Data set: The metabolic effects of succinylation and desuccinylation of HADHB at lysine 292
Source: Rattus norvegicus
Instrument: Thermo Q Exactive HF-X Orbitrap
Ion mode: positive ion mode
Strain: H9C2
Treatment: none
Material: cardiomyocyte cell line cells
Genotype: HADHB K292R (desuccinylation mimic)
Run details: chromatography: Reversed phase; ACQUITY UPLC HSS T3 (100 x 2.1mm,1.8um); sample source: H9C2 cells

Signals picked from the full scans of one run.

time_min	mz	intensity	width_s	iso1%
6.57	184.073	1.8e7	41	-
6.58	361.303	2.1e8	5	-
6.58	362.308	8.7e7	5	22
6.58	482.323	5.4e7	7	25
6.58	360.299	4.4e7	5	-
6.58	724.524	2.4e7	44	43
6.58	379.316	1.4e7	5	-
6.58	749.532	1.3e7	40	-
6.58	794.648	1.3e7	4	-
6.58	722.506	9.7e6	39	53
6.59	330.337	1.1e8	7	22
6.59	675.541	1.3e7	34	-
6.61	526.293	9.1e7	5	31
6.61	750.547	2.7e7	28	49
6.61	288.200	1.7e7	13	20
6.62	568.337	2.8e7	5	31
6.62	705.519	1.2e7	19	-
6.62	678.508	1.0e7	19	43
6.63	703.573	3.1e8	43	42
6.63	502.294	1.5e8	7	27
6.63	758.568	1.3e8	40	-
6.63	782.572	7.7e7	19	46
6.63	705.590	7.3e7	45	28
6.63	706.536	6.7e7	21	-
6.63	730.537	4.5e7	38	46
6.63	808.585	3.8e7	39	48
6.63	806.565	3.0e7	19	60
6.63	756.554	3.0e7	34	46
6.63	704.525	2.4e7	7	-
6.63	701.564	1.8e7	20	48
6.63	760.580	1.8e7	20	23
6.63	746.569	1.7e7	18	-
6.63	744.557	1.6e7	19	47
6.63	720.552	1.4e7	19	-
6.63	792.594	1.0e7	13	51
6.64	420.341	2.7e8	5	43
6.64	732.556	2.3e8	21	43
6.64	438.353	1.4e8	5	44
6.64	520.337	1.3e8	5	29
6.64	419.334	7.4e7	5	-
6.64	875.692	6.5e7	4	86
6.64	544.340	6.2e7	4	30
6.64	784.586	4.7e7	25	42
6.64	780.554	2.9e7	22	47
6.64	718.540	2.6e7	19	42
6.64	748.529	2.4e7	45	-
6.64	478.295	2.0e7	6	27
6.64	689.561	1.7e7	40	53
6.64	345.308	1.4e7	5	32
6.64	692.523	1.1e7	22	50
6.64	372.293	1.1e7	25	26
6.66	223.064	1.2e7	4	-
6.68	217.159	8.8e7	5	18
6.68	200.201	2.3e7	5	15
6.71	403.361	5.1e9	7	26
6.71	528.309	5.3e7	8	31
6.71	100.838	4.5e7	8	-
6.71	400.343	4.3e7	7	25
6.71	508.337	2.6e7	7	33
6.71	402.354	2.0e7	7	-
6.71	101.088	1.1e7	7	-
6.72	298.309	5.3e7	11	-
6.72	805.718	3.6e7	4	-
6.72	100.842	3.4e7	7	-
6.72	341.268	2.2e7	7	22
6.72	806.711	1.3e7	5	-
6.72	233.154	1.2e7	5	-
6.72	570.358	1.1e7	5	-
6.73	454.337	1.1e7	4	-
6.74	558.418	1.7e7	5	43
6.74	270.314	1.1e7	29	27
6.75	527.534	1.7e8	5	23
6.75	276.159	5.5e7	4	19
6.75	291.196	3.7e7	5	23
6.75	470.366	2.9e7	5	31
6.75	514.394	2.8e7	5	31
6.75	426.343	2.3e7	5	27
6.75	299.313	1.1e7	13	-
6.77	526.528	2.5e8	5	-
6.77	525.524	1.5e8	5	-
6.77	524.516	4.9e7	5	-
6.77	523.506	1.2e7	7	-
6.78	338.196	1.0e7	5	-
6.79	454.292	6.6e7	5	24
6.79	321.170	2.2e7	5	-
6.79	145.065	1.8e7	4	-
6.79	546.356	1.2e7	6	29
6.81	496.341	4.8e8	6	27
6.81	518.324	1.1e7	7	21
6.81	504.306	9.6e6	9	-
6.84	426.361	1.7e7	7	32
6.84	296.186	1.2e7	4	-
6.87	346.221	9.6e6	4	-
6.88	750.547	2.2e7	13	-
6.88	718.537	2.0e7	15	44
6.88	701.560	1.7e7	19	-
6.88	766.579	1.6e7	22	50
6.88	235.170	1.1e7	4	-
6.88	781.555	9.8e6	16	-
6.89	480.307	7.5e7	5	30
6.89	759.568	4.7e7	18	-
6.90	792.592	1.1e7	11	48
6.90	221.117	9.8e6	4	-
6.92	522.356	3.1e8	5	28
6.92	438.298	1.2e8	5	23
6.93	704.515	3.1e7	12	-
6.93	480.345	1.2e7	4	-
6.94	616.464	1.4e8	5	35
6.94	660.490	5.5e7	3	31
6.95	572.439	3.3e8	5	34
6.95	291.252	3.7e7	5	17
6.95	308.278	2.7e7	6	19
6.95	577.389	2.3e7	4	36
6.95	247.227	1.4e7	4	-
6.95	593.367	1.3e7	6	39
6.95	482.358	1.0e7	5	30
6.97	528.413	8.0e8	6	31
6.97	467.358	1.2e8	5	22
6.97	533.364	6.4e7	5	26
6.97	505.312	4.9e7	9	34
6.97	511.383	4.2e7	4	21
6.97	549.337	3.0e7	8	37
6.97	121.093	1.4e7	6	-
6.98	440.360	1.9e9	7	25
6.98	484.383	1.5e9	6	27
6.98	423.331	2.9e8	6	24
6.98	379.304	2.5e8	7	24
6.98	445.312	1.6e8	10	26
6.98	489.341	1.1e8	7	26
6.98	352.307	5.6e7	7	-
6.98	110.087	1.9e7	7	-
6.98	110.092	1.2e7	7	-
6.99	396.331	8.0e8	7	21
6.99	335.278	4.8e7	7	20
6.99	512.420	1.2e7	6	33
6.99	283.175	1.2e7	5	-
7.02	353.310	1.2e7	8	23
7.03	401.286	9.5e7	10	24
7.03	461.290	5.2e7	9	21
7.03	417.260	1.9e7	10	26
7.03	464.315	1.7e7	5	28
7.03	424.362	1.0e7	11	-
7.04	279.159	1.5e7	4	16
7.07	809.585	1.5e7	10	-
7.07	760.580	1.2e7	10	29
7.08	104.108	2.6e8	36	6
7.08	338.341	7.3e7	6	26
7.09	746.569	1.6e7	11	-
7.09	351.322	1.4e7	7	18
7.12	806.576	2.2e7	4	-
7.14	718.532	5.5e7	5	41
7.14	762.553	2.2e7	4	45
7.14	146.117	2.1e7	36	-
7.15	674.505	8.8e7	4	36
7.17	586.453	1.6e8	5	31
7.17	630.476	1.4e8	5	34
7.17	635.433	1.4e7	4	34
7.18	542.423	9.2e7	4	32
7.18	591.407	1.8e7	5	33
7.18	547.379	1.5e7	4	31
7.19	498.401	3.2e7	5	28
7.19	454.375	1.3e7	7	30
7.19	634.454	9.5e6	4	-
7.20	948.717	1.2e7	7	54
7.23	485.289	1.0e7	4	29
7.33	124.087	4.0e8	4	-
7.33	83.061	1.3e8	3	-
7.33	113.071	3.6e7	4	-
7.33	820.601	1.3e7	5	45
7.33	85.077	9.7e6	4	-
7.34	776.568	2.4e7	6	53
7.36	688.522	8.5e7	5	40
7.36	693.474	1.3e7	5	35
7.37	644.496	1.1e8	5	37
7.37	649.452	1.9e7	5	33
7.37	665.420	1.0e7	5	36
7.38	600.466	1.0e8	5	33
7.38	605.425	1.9e7	5	32
7.38	621.398	9.6e6	6	28
7.39	556.441	1.2e8	5	29
7.41	512.415	1.4e8	4	29
7.41	561.398	2.8e7	5	28
7.41	577.374	1.3e7	5	32
7.42	468.390	7.9e7	5	29
7.42	517.369	3.5e7	4	33
7.42	473.343	3.4e7	4	25
7.42	424.362	1.9e7	5	25
7.42	533.343	1.4e7	5	30
7.42	429.318	1.0e7	4	29
7.49	124.087	1.2e7	3	-
7.52	834.620	1.3e7	3	48
7.53	790.589	2.5e7	4	43
7.54	746.568	4.1e7	5	45
7.56	702.532	5.2e7	4	37
7.56	707.489	1.1e7	5	38
7.57	658.509	4.1e7	5	35
7.57	614.481	1.5e7	5	38
7.57	663.462	1.0e7	5	38
7.75	124.087	1.0e7	3	6
7.76	848.628	1.2e7	5	47
